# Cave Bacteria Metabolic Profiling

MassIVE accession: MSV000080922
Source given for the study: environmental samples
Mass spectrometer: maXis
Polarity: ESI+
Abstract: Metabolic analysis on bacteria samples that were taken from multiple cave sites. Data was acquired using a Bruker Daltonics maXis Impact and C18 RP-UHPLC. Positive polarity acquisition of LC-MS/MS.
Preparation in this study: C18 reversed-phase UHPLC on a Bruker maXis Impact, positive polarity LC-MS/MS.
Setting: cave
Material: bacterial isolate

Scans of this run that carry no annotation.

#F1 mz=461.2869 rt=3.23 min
98.061 8
110.072 11
126.055 12
166.086 4
167.117 4
169.134 26
178.134 6
183.149 4
195.113 5
197.128 16
198.131 5
223.156 10
251.150 7
263.140 100
264.142 20
360.193 67
361.194 22
362.197 4

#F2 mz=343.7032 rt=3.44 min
112.087 48
113.071 9
120.081 16
127.087 27
140.082 11
152.082 9
154.098 20
155.082 39
157.108 19
169.109 97
186.135 55
197.104 51
214.130 100
217.134 26
229.155 38
274.155 9
294.156 7
311.183 19

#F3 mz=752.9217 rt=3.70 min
155.081 9
215.139 100
216.142 13
226.119 27
229.155 40
316.186 11
326.207 16
340.161 48
341.163 9
425.248 13
453.244 31
454.247 9
530.295 9
635.349 14
636.344 9
638.350 17
653.360 25
654.364 9

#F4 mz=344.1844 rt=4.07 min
84.079 27
110.073 100
120.082 18
125.074 20
130.066 19
147.113 19
149.028 17
190.109 19
217.135 17
235.126 20
237.143 16
244.166 20
248.146 17
249.136 19
250.174 16
257.059 17
288.154 17
342.183 16

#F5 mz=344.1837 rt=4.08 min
86.099 14
110.073 100
120.082 20
123.052 14
130.067 24
130.091 17
151.088 15
171.023 13
185.072 19
190.107 22
191.093 13
213.085 14
217.135 19
237.138 15
240.131 28
244.168 24
278.154 18
341.185 21

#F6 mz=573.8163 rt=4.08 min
116.072 23
120.082 21
171.151 100
183.152 20
187.110 32
199.109 27
199.146 46
217.136 34
227.104 25
229.155 42
245.129 28
342.183 25
344.181 26
426.221 47
426.721 20
455.266 20
474.746 100
475.249 62

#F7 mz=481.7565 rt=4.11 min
103.055 5
120.082 100
121.085 8
143.119 9
169.098 8
171.113 6
199.109 23
217.135 39
218.137 7
223.109 16
227.105 46
228.108 5
245.130 31
246.135 5
268.169 5
298.178 7
326.173 17
471.226 13

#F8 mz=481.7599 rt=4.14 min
103.056 12
110.073 21
116.073 17
120.083 100
121.087 11
169.134 10
171.117 15
183.151 13
199.110 25
212.104 16
215.143 12
217.137 47
223.112 11
227.106 58
229.157 15
245.130 25
326.176 24
471.230 12

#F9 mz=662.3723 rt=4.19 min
120.080 6
148.060 6
197.127 9
199.108 8
209.091 7
217.132 7
244.128 9
245.113 100
246.116 14
296.195 9
298.176 19
342.181 12
397.243 19
398.246 6
455.264 12
496.312 20
583.321 17
584.323 6

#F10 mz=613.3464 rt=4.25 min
120.081 33
169.133 30
171.149 69
183.148 24
197.128 52
199.108 38
199.144 100
201.124 28
217.135 30
227.102 63
245.115 93
296.197 32
342.180 59
344.181 72
455.263 53
472.291 25
583.322 67
584.324 34

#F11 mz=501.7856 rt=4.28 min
86.097 14
120.081 14
127.087 19
136.075 47
155.081 30
183.149 10
185.165 45
213.159 20
217.134 50
229.154 100
230.158 11
233.128 12
245.128 30
261.123 12
286.175 25
383.228 26
384.230 8
399.201 13

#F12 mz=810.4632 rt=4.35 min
126.054 5
195.111 4
197.128 3
200.140 7
211.144 3
228.133 4
229.152 7
230.114 3
244.128 3
263.138 40
264.142 7
308.196 5
326.205 4
360.191 100
361.194 23
362.196 3
409.242 3
638.347 7

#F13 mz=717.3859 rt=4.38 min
169.134 33
197.129 11
217.133 9
245.114 100
246.116 13
292.128 9
310.139 25
342.181 17
381.212 30
382.215 8
409.207 59
410.210 11
455.264 19
480.280 11
508.276 32
583.322 43
584.327 12
607.343 10

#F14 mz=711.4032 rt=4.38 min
116.071 28
183.148 31
199.110 41
211.144 29
215.140 25
217.131 25
227.103 61
229.119 25
229.154 78
230.115 37
244.129 27
263.137 25
298.176 26
326.206 92
334.153 100
344.180 96
383.229 27
455.264 33

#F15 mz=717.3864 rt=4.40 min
169.134 35
197.128 20
229.154 23
245.114 100
246.116 15
292.128 13
296.195 14
310.140 26
342.179 27
381.213 35
409.207 52
410.209 13
427.267 11
455.262 18
508.274 32
509.279 12
583.322 39
607.347 13

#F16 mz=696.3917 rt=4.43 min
120.080 11
155.118 9
183.112 9
195.113 11
197.128 11
200.140 50
217.133 12
228.134 11
245.114 100
246.117 17
308.196 8
342.181 20
427.268 11
455.265 20
537.304 8
583.322 26
584.327 10
638.350 14

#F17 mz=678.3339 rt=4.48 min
116.070 8
183.149 54
184.153 6
211.144 58
212.148 8
229.155 15
240.052 7
258.062 18
325.140 100
326.144 22
326.206 19
327.209 4
353.135 50
354.139 9
450.187 13
563.270 7
564.274 4
678.334 3

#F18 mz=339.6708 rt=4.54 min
110.072 18
116.070 15
167.060 83
181.076 13
185.070 63
195.056 15
199.087 16
213.065 19
231.124 18
240.052 27
241.060 7
249.139 7
257.078 8
258.062 56
259.066 8
296.102 24
325.140 100
326.142 15

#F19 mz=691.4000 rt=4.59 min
120.080 37
183.148 42
195.113 37
199.107 70
211.143 44
217.133 37
227.102 98
229.118 38
245.127 62
342.180 52
344.180 100
358.214 28
427.267 30
455.266 47
472.289 33
583.322 85
584.327 33
638.348 30

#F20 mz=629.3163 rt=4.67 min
116.069 16
183.149 78
184.153 14
188.045 18
206.057 19
211.143 55
212.147 23
229.156 18
230.113 36
263.140 11
273.134 100
274.137 25
301.129 63
302.131 23
326.207 28
360.191 12
398.180 14
399.191 11

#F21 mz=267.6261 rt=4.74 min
93.047 8
94.052 5
110.071 60
120.078 4
140.050 22
167.061 100
168.063 19
178.134 12
181.072 5
185.071 53
186.073 14
194.072 4
195.056 9
209.100 5
212.081 9
213.064 9
227.113 5
262.135 6

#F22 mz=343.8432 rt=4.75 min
84.082 17
110.072 100
111.073 19
112.074 12
120.081 38
129.102 17
130.087 16
175.102 23
176.115 14
185.072 26
217.131 15
218.059 16
220.119 12
243.107 14
244.163 21
248.150 13
282.151 12
341.177 25

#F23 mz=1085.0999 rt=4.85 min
199.107 10
227.101 22
344.181 100
345.183 15
365.218 15
409.245 17
455.263 14
537.301 12
583.321 34
584.321 17
609.337 12
638.351 25
639.349 11
848.449 11
926.493 41
927.500 16
1032.607 21
1083.545 62

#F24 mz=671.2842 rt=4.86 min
116.069 16
129.101 21
167.059 16
199.126 18
229.155 58
230.117 23
244.129 17
252.077 85
268.107 46
278.091 100
279.097 36
296.102 97
345.160 15
361.131 16
376.185 16
425.128 40
426.134 26
443.142 25

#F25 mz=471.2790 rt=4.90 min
110.070 8
110.096 13
153.101 14
155.115 14
167.118 12
195.114 13
199.104 12
213.123 12
223.180 44
266.126 9
269.185 100
270.187 19
284.103 9
297.179 8
312.191 73
313.197 16
326.206 24
358.197 13

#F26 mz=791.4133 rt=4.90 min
183.149 33
184.153 7
211.144 13
229.154 100
230.156 14
258.062 6
325.140 58
326.142 14
326.207 11
342.235 6
353.135 63
354.138 11
439.290 20
450.188 24
535.271 9
563.268 10
564.280 7
791.417 10

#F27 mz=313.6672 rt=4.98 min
110.073 11
116.070 35
146.034 9
160.052 7
163.057 6
188.044 49
189.077 10
203.108 9
205.072 19
206.055 33
207.060 12
217.073 12
231.086 6
231.124 32
232.122 6
273.133 100
274.138 18
301.126 14

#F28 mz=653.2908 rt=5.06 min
136.077 5
183.147 6
185.071 5
211.145 6
213.067 5
217.118 45
218.121 6
229.151 10
230.109 5
244.129 5
280.141 4
296.103 48
297.105 11
306.092 5
324.096 100
325.101 26
437.180 18
438.185 6

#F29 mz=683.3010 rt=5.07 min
116.069 17
120.082 12
147.076 14
169.135 12
211.143 15
213.088 11
213.128 11
229.154 32
230.112 15
244.132 16
245.119 12
280.146 23
296.100 58
297.104 12
324.095 100
325.103 16
326.113 13
437.178 12

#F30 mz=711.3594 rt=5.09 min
84.044 9
116.070 17
183.150 59
211.144 91
229.155 20
230.154 11
244.127 11
245.114 12
273.077 10
291.086 19
326.207 33
327.209 11
358.166 100
359.165 27
386.158 77
387.164 16
483.209 13
484.212 10

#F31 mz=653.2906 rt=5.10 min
116.068 26
183.149 47
197.128 31
213.066 59
213.123 28
217.116 30
229.154 100
230.154 32
244.126 54
280.136 34
281.126 45
296.104 61
296.159 41
298.154 92
324.094 86
326.153 27
326.204 74
396.228 27

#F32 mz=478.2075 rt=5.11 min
105.034 100
129.105 26
197.101 14
210.129 19
212.128 37
213.136 15
229.145 16
231.125 31
232.131 21
240.168 15
251.058 15
267.086 20
268.071 52
280.143 16
326.183 15
335.148 67
363.152 18
478.207 46

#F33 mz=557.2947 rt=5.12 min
109.077 13
110.072 16
116.076 14
129.101 19
136.075 18
170.119 17
226.117 14
263.138 100
264.141 15
280.144 92
281.148 43
282.151 19
292.105 16
295.165 31
308.139 27
360.189 70
361.194 32
499.212 13

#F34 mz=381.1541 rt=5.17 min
105.033 100
106.036 10
119.049 6
136.079 5
146.035 19
163.060 8
185.072 5
186.104 9
192.136 4
203.133 5
212.084 8
213.069 4
214.097 4
231.123 34
240.076 6
267.087 7
280.143 12
381.156 31

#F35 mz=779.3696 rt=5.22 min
115.082 3
120.080 3
169.134 3
195.052 3
226.117 13
227.118 4
258.106 4
280.143 55
281.146 12
308.137 100
309.141 21
326.203 3
355.157 6
357.176 3
358.180 3
365.214 3
472.238 24
473.240 6

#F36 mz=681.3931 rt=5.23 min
116.070 38
169.134 27
183.151 30
184.149 28
197.127 46
211.144 73
229.153 57
245.115 31
324.208 45
325.127 100
326.126 36
326.206 32
329.144 26
342.216 42
353.124 69
520.329 37
663.390 38
664.381 33

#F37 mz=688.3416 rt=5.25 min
116.071 8
120.078 4
183.149 56
184.153 7
211.143 44
212.148 8
229.153 12
230.159 4
231.118 4
250.062 5
268.071 6
326.205 14
327.215 6
335.149 100
336.151 25
363.143 50
364.147 6
460.197 11

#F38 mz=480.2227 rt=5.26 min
112.134 5
116.071 5
167.060 8
185.074 6
187.105 7
190.031 11
195.055 9
213.064 8
224.085 7
238.098 27
248.118 11
252.073 9
266.091 26
266.127 100
267.095 10
267.132 22
294.121 5
295.058 20

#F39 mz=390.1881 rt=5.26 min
102.056 5
118.085 4
126.975 4
167.059 5
168.064 4
183.112 7
183.146 5
185.071 7
189.100 8
195.058 3
212.088 4
213.065 7
214.069 6
280.143 100
281.145 17
307.995 4
308.137 23
309.147 5

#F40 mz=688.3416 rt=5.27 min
110.071 6
116.070 6
183.149 32
184.150 6
201.124 5
211.142 38
212.145 10
229.154 8
245.110 5
268.071 20
326.207 25
335.149 100
336.154 30
337.158 6
363.145 40
364.146 10
460.199 13
461.189 8

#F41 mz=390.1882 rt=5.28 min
116.074 10
129.101 10
135.977 10
139.084 11
149.024 12
155.076 9
167.060 36
183.110 9
185.070 11
195.058 12
209.090 8
213.065 25
226.124 11
230.152 9
266.127 12
280.145 100
281.147 25
308.137 16

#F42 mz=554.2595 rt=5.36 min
185.070 10
195.054 10
212.081 16
213.065 18
229.157 4
250.097 4
278.095 5
280.141 4
296.101 100
297.104 20
306.088 5
308.135 4
324.097 58
325.102 15
326.210 4
338.231 8
351.182 4
410.197 4

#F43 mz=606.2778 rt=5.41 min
98.986 6
110.068 6
113.096 6
121.101 7
135.116 6
155.010 62
211.035 7
219.208 12
229.045 6
237.220 24
238.224 6
280.262 15
309.011 6
311.257 100
312.260 32
391.225 6
434.263 6
447.247 14

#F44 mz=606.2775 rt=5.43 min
98.982 15
116.068 10
121.102 11
137.130 9
153.131 10
155.009 70
174.141 9
219.209 11
226.084 9
230.107 16
237.221 35
280.261 19
286.175 10
311.259 100
312.261 18
339.202 8
447.247 13
581.361 8

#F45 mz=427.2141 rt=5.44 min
124.074 12
133.062 12
136.039 87
137.041 11
150.056 10
167.057 12
185.069 10
191.117 10
195.052 13
217.096 100
218.099 13
259.107 23
268.058 11
280.143 46
283.226 11
284.230 10
292.187 29
301.116 17

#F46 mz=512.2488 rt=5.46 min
110.071 2
129.099 4
167.059 6
185.072 6
195.055 4
212.082 8
213.065 4
239.140 2
261.148 3
262.138 2
280.143 100
281.146 24
282.151 3
283.126 2
308.138 25
309.140 4
310.145 4
407.207 2

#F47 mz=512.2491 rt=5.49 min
110.071 11
129.101 9
167.065 12
167.195 9
171.158 9
185.074 11
194.145 9
211.145 9
212.082 20
213.068 15
214.064 8
235.123 9
266.126 18
280.142 100
281.147 23
308.139 25
439.197 9
510.239 11

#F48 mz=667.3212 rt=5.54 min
167.059 2
183.148 1
185.071 3
195.054 1
213.065 6
229.156 2
264.113 100
265.116 20
266.120 3
292.107 99
293.110 22
294.115 3
360.194 1
439.174 2
622.029 3

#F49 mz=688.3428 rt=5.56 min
116.070 12
183.149 69
184.151 8
211.144 64
212.147 7
229.154 8
250.061 12
268.071 24
326.206 21
327.209 8
335.149 100
336.152 23
337.153 4
363.144 61
364.148 12
365.147 4
460.196 16
461.197 4

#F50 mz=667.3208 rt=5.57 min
86.097 2
167.062 2
183.143 2
185.071 3
195.056 2
213.067 3
229.154 2
263.137 3
264.113 100
265.115 17
292.107 86
293.110 17
294.119 2
314.169 1
360.189 1
439.169 2
487.173 1
622.035 2

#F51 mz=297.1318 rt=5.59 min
75.004 11
83.060 7
84.046 7
98.977 7
105.040 7
105.070 34
106.076 7
107.086 23
115.054 8
133.065 100
145.099 15
168.076 7
170.078 7
179.182 7
195.118 11
232.086 8
250.089 13
252.092 7

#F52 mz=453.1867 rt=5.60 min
83.060 6
84.084 8
85.077 6
100.021 5
110.071 5
120.081 5
129.100 7
134.071 5
191.185 13
203.126 6
230.167 6
259.090 6
272.152 6
283.225 6
319.116 6
329.195 6
363.169 6
453.185 100

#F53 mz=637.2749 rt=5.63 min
95.086 7
102.071 8
107.990 7
109.121 8
121.101 14
149.133 9
155.009 7
159.079 7
237.221 7
266.127 9
305.169 7
308.138 11
311.257 100
312.261 25
313.270 10
328.208 9
338.270 9
492.281 7

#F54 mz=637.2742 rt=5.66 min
95.089 18
107.086 11
110.071 19
121.101 11
136.118 13
199.104 17
233.137 11
266.125 12
280.151 13
311.206 11
311.257 100
312.262 16
314.663 11
329.132 11
418.195 13
441.147 11
447.164 11
635.347 13

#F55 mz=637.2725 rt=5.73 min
98.984 5
135.120 2
149.133 2
155.010 25
156.009 2
173.019 5
211.035 5
229.045 5
229.154 2
234.976 4
237.219 3
291.001 4
309.010 2
311.257 100
312.261 25
313.266 3
401.057 4
447.241 4

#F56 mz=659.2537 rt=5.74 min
164.033 16
176.993 38
194.999 56
197.095 17
229.152 13
254.211 13
256.958 30
259.112 14
269.036 22
274.971 25
311.258 95
312.260 19
330.994 16
349.004 66
360.191 13
413.214 18
505.251 31
659.253 100

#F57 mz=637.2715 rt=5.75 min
97.064 3
98.985 4
107.084 2
122.104 2
135.114 3
137.002 2
155.012 20
156.015 5
173.022 4
211.037 7
229.046 7
234.977 7
237.222 3
247.058 5
291.000 4
311.257 100
312.260 22
313.262 5

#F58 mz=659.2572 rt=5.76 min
75.106 13
93.073 14
176.991 41
195.003 29
249.119 13
256.957 54
263.135 21
264.137 14
269.036 40
311.255 54
312.264 27
330.996 49
349.003 100
350.005 14
414.204 14
423.039 28
453.184 19
659.252 98

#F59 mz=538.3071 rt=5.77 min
157.112 10
184.068 9
211.145 7
280.142 33
281.143 9
290.136 8
323.087 27
323.217 7
324.090 8
372.928 7
400.214 7
415.303 70
416.305 18
417.310 12
477.248 10
495.268 100
496.270 25
538.313 32

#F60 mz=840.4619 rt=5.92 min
136.072 14
183.147 14
216.064 31
229.154 96
230.155 20
244.129 13
254.244 16
285.243 100
286.242 18
374.157 39
375.162 14
402.156 48
403.155 38
408.248 38
426.261 30
437.192 49
438.193 13
470.213 19

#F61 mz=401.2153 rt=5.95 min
84.084 16
105.033 39
115.960 19
116.993 15
117.957 15
120.083 17
133.972 22
146.071 14
196.072 14
229.154 16
250.059 28
267.089 22
268.073 52
322.389 16
335.148 100
336.149 29
363.143 17
373.971 22

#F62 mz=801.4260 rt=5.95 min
183.146 11
211.146 17
229.154 100
230.156 9
250.063 8
311.255 21
335.148 60
336.151 21
363.144 37
364.141 11
437.195 12
439.292 19
460.198 18
461.195 14
490.231 9
496.231 10
497.255 10
573.286 9

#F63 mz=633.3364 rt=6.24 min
116.071 12
183.148 23
185.066 4
211.144 9
212.084 4
213.068 6
224.078 6
229.154 13
280.144 100
281.147 35
282.149 4
290.990 4
308.139 63
309.143 18
326.201 6
327.207 6
405.194 5
437.196 8

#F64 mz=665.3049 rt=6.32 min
95.086 5
98.985 8
109.102 7
129.102 7
155.011 33
173.019 10
229.046 11
234.976 6
247.055 9
265.250 6
291.006 5
321.278 5
326.276 5
339.288 100
340.290 27
341.290 5
622.022 19
623.032 5

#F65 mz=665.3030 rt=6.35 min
83.087 4
86.098 4
95.085 4
98.984 9
121.105 4
155.009 26
167.082 4
173.022 8
193.025 4
211.037 4
229.046 8
230.049 4
234.979 9
247.057 4
291.005 5
339.288 100
340.291 17
622.028 17

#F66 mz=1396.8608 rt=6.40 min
198.052 1
216.062 1
294.278 2
325.273 26
326.275 6
327.280 1
405.239 3
448.281 16
449.284 3
466.292 100
467.295 30
468.297 5
931.576 6
932.576 2
933.577 1

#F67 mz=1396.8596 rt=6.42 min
198.048 1
216.061 2
294.274 1
325.274 34
326.278 5
405.237 4
423.249 1
448.280 16
449.281 5
450.294 2
466.162 1
466.292 100
467.294 26
468.295 7
488.274 3
489.273 3
931.575 6
932.573 4

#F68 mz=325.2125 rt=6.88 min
85.028 11
104.077 10
110.070 12
120.085 10
147.073 12
147.123 11
159.138 11
161.040 11
170.976 10
179.078 11
205.770 11
233.078 12
234.059 13
282.000 11
282.224 11
311.108 10
315.132 10
325.214 100

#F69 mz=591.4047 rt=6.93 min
86.098 2
101.071 2
110.068 1
155.113 1
174.017 1
221.050 1
229.038 1
236.838 1
247.969 1
282.184 1
317.009 1
321.302 1
323.200 1
339.671 1
350.840 1
365.138 2
450.203 1
591.407 100

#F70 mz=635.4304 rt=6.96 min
106.051 8
156.087 7
156.105 7
193.180 7
213.082 12
217.116 7
217.137 7
308.072 8
331.120 7
346.179 7
350.676 7
357.235 7
365.134 20
366.139 8
423.050 10
537.146 8
553.147 7
635.432 100

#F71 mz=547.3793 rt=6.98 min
84.081 1
85.066 2
104.109 2
119.086 2
133.061 1
136.077 1
137.134 1
145.071 2
170.060 1
183.144 1
250.174 1
294.074 1
303.183 1
318.181 1
343.278 1
517.207 1
541.309 1
547.379 100

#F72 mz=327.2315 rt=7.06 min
91.050 13
95.087 9
110.099 5
120.046 7
123.112 5
133.062 6
149.023 10
184.983 6
189.001 6
195.138 6
201.182 9
209.197 6
235.003 7
257.158 6
265.159 6
286.017 7
325.212 13
327.230 100

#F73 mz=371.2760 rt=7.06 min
78.112 5
81.068 5
90.970 7
128.096 6
130.049 5
132.102 6
147.123 6
165.127 5
175.121 6
214.133 5
266.991 5
268.204 5
268.263 5
285.006 6
299.100 6
328.229 13
351.104 6
371.275 100

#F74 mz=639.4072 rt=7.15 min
77.874 3
134.084 3
149.138 3
151.101 2
200.050 3
268.256 3
280.261 3
301.140 6
302.148 3
327.233 4
330.101 3
335.128 4
338.251 3
358.243 3
359.221 3
365.139 8
495.403 5
639.405 100
